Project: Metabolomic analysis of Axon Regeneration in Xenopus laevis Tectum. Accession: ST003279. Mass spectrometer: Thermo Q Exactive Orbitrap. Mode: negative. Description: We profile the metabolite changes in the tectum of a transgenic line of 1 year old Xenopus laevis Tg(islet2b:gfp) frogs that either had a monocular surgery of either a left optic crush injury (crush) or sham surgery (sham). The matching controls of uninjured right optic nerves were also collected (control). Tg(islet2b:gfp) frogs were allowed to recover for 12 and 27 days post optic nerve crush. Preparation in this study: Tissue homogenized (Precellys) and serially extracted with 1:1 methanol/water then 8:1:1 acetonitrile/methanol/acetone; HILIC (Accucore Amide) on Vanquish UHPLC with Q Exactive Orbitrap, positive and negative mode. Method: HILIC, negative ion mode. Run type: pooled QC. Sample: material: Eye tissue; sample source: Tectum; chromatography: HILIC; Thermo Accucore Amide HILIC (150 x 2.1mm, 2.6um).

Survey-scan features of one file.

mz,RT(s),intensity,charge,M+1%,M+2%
173.9256,5,1.5e4,-,-,-
137.0082,5,1.5e4,-,-,-
189.9311,5,1.4e4,-,-,-
203.8440,5,1.1e4,-,-,-
191.8546,5,8.9e3,-,-,-
161.8490,5,8.8e3,-,-,-
197.9628,5,7.9e3,-,-,-
243.8994,5,7.9e3,-,-,-
181.8369,5,6.9e3,-,-,-
226.8238,5,6.9e3,-,-,-
217.8653,5,6.5e3,-,-,-
258.9162,5,6.1e3,-,-,-
163.8462,5,6.0e3,-,-,-
248.8871,5,6.0e3,-,-,-
211.8306,5,5.9e3,-,-,-
192.9284,5,4.8e3,-,-,-
186.0014,5,4.6e3,-,-,-
195.8034,5,4.5e3,-,-,-
87.7207,5,4.3e3,-,-,-
789.4596,9,1.1e3,-,-,-
158.8459,10,1.4e4,-,-,-
178.8798,10,1.1e4,-,-,-
178.8148,10,9.9e3,-,-,-
172.0831,10,6.0e3,-,-,-
265.8512,10,2.5e3,-,-,-
224.0772,10,2.3e3,-,-,-
172.0818,10,2.3e3,-,-,-
308.9643,10,2.2e3,-,-,-
418.6058,10,1.5e3,-,-,-
112.9823,12,7.5e3,-,-,-
154.9228,12,9.0e2,-,-,-
107.9551,14,1.4e3,-,-,-
409.1828,16,1.4e3,-,-,-
132.0193,16,1.2e3,-,-,-
345.9828,18,1.7e3,-,-,-
433.2361,18,1.4e3,-,-,-
146.8910,18,1.3e3,-,-,-
88.9868,18,1.3e3,-,-,-
144.9909,20,1.7e4,-,-,-
129.9748,20,1.4e4,-,-,-
